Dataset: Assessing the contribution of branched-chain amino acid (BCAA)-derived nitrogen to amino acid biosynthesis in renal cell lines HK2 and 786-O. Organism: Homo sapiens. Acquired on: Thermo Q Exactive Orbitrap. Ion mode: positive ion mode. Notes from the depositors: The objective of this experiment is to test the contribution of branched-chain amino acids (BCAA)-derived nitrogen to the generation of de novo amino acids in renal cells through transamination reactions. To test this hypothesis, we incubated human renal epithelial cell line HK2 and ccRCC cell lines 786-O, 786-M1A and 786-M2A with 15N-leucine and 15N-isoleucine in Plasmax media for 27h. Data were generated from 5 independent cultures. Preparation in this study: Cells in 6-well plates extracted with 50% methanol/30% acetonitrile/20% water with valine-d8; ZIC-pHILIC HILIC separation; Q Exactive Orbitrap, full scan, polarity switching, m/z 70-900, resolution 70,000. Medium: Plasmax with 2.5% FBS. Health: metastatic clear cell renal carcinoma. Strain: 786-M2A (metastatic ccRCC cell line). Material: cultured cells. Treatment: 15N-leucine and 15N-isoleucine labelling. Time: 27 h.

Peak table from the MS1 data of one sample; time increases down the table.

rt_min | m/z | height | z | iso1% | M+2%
10.37 | 364.701 | 1.4e5 | - | - | -
10.37 | 112.120 | 1.3e5 | - | - | -
10.37 | 275.257 | 1.2e5 | - | - | -
10.37 | 158.096 | 9.8e4 | - | - | -
10.37 | 344.226 | 9.7e4 | - | - | -
10.37 | 462.145 | 8.9e4 | - | - | -
10.37 | 203.222 | 8.9e4 | - | - | -
10.37 | 155.106 | 8.8e4 | - | - | -
10.39 | 116.070 | 9.0e5 | - | - | -
10.39 | 162.112 | 6.9e5 | - | - | -
10.39 | 220.081 | 5.5e5 | - | - | -
10.39 | 491.178 | 4.5e5 | - | - | -
10.39 | 374.035 | 3.0e5 | - | - | -
10.39 | 296.065 | 3.0e5 | - | - | -
10.39 | 212.062 | 2.6e5 | - | - | -
10.39 | 246.180 | 2.5e5 | - | - | -
10.39 | 81.044 | 2.2e5 | - | - | -
10.39 | 261.144 | 1.5e5 | - | - | -
10.39 | 170.117 | 1.5e5 | - | - | -
10.39 | 89.059 | 1.5e5 | - | - | -
10.39 | 165.113 | 1.4e5 | - | - | -
10.39 | 156.056 | 1.3e5 | - | - | -
10.39 | 283.164 | 1.3e5 | - | - | -
10.39 | 223.096 | 1.2e5 | - | - | -
10.39 | 254.993 | 1.2e5 | - | - | -
10.39 | 235.153 | 1.1e5 | - | - | -
10.39 | 396.017 | 1.1e5 | - | - | -
10.39 | 142.117 | 1.1e5 | - | - | -
10.39 | 336.310 | 9.8e4 | - | - | -
10.39 | 188.127 | 9.8e4 | - | - | -
10.39 | 258.066 | 9.4e4 | - | - | -
10.39 | 245.185 | 8.8e4 | - | - | -
10.41 | 275.103 | 4.1e5 | - | - | -
10.41 | 666.129 | 3.5e5 | 1 | 36 | -
10.41 | 301.141 | 3.1e5 | - | - | -
10.41 | 212.125 | 2.8e5 | - | - | -
10.41 | 177.054 | 2.4e5 | - | - | -
10.41 | 349.066 | 2.0e5 | - | - | -
10.41 | 353.051 | 1.6e5 | - | - | -
10.41 | 156.071 | 1.5e5 | - | - | -
10.41 | 260.221 | 1.5e5 | - | - | -
10.41 | 232.040 | 1.5e5 | - | - | -
10.41 | 300.201 | 1.4e5 | - | - | -
10.41 | 193.094 | 1.4e5 | - | - | -
10.41 | 227.102 | 1.3e5 | - | - | -
10.41 | 145.097 | 1.3e5 | - | - | -
10.41 | 166.143 | 1.2e5 | - | - | -
10.41 | 151.111 | 1.2e5 | - | - | -
10.41 | 258.153 | 1.1e5 | - | - | -
10.41 | 156.096 | 9.6e4 | - | - | -
10.43 | 315.157 | 1.0e6 | 1 | 15 | -
10.43 | 352.054 | 6.6e5 | - | - | -
10.43 | 261.120 | 5.0e5 | - | - | -
10.43 | 329.173 | 3.4e5 | - | - | -
10.43 | 367.163 | 2.6e5 | - | - | -
10.43 | 212.080 | 2.5e5 | - | - | -
10.43 | 313.175 | 2.4e5 | - | - | -
10.43 | 377.201 | 2.3e5 | - | - | -
10.43 | 681.118 | 1.7e5 | - | - | -
10.43 | 137.079 | 1.2e5 | - | - | -
10.43 | 193.133 | 1.2e5 | - | - | -
10.43 | 364.341 | 1.2e5 | - | - | -
10.43 | 143.081 | 1.1e5 | - | - | -
10.45 | 100.075 | 7.4e5 | - | - | -
10.45 | 145.985 | 5.6e5 | - | - | -
10.45 | 212.103 | 4.3e5 | - | - | -
10.45 | 660.135 | 4.0e5 | - | - | -
10.45 | 270.147 | 3.4e5 | - | - | -
10.45 | 194.048 | 3.1e5 | - | - | -
10.45 | 164.066 | 2.6e5 | - | - | -
10.45 | 142.122 | 2.2e5 | - | - | -
10.45 | 345.126 | 1.9e5 | - | - | -
10.45 | 221.078 | 1.8e5 | - | - | -
10.45 | 358.163 | 1.8e5 | - | - | -
10.45 | 242.063 | 1.8e5 | - | - | -
10.45 | 181.044 | 1.7e5 | - | - | -
10.45 | 157.028 | 1.6e5 | - | - | -
10.45 | 101.107 | 1.6e5 | - | - | -
10.45 | 247.166 | 1.4e5 | - | - | -
10.47 | 308.105 | 1.1e6 | - | - | -
10.47 | 76.039 | 7.8e5 | - | - | -
10.47 | 348.069 | 7.2e5 | - | - | -
10.47 | 347.042 | 5.1e5 | - | - | -
10.47 | 76.020 | 4.6e5 | - | - | -
10.47 | 191.110 | 4.3e5 | - | - | -
10.47 | 215.093 | 4.0e5 | - | - | -
10.47 | 501.167 | 3.0e5 | - | - | -
10.47 | 212.128 | 2.9e5 | - | - | -
10.47 | 316.283 | 2.6e5 | - | - | -
10.47 | 354.284 | 2.4e5 | - | - | -
10.47 | 147.983 | 2.4e5 | - | - | -
10.47 | 289.255 | 2.3e5 | - | - | -
10.47 | 219.097 | 2.2e5 | - | - | -
10.47 | 439.141 | 2.0e5 | - | - | -
10.47 | 306.180 | 1.7e5 | - | - | -
10.49 | 233.058 | 1.1e6 | - | - | -
10.49 | 77.021 | 5.8e5 | - | - | -
10.49 | 212.104 | 5.7e5 | - | - | -
10.49 | 245.058 | 5.4e5 | - | - | -
10.49 | 306.074 | 4.0e5 | - | - | -
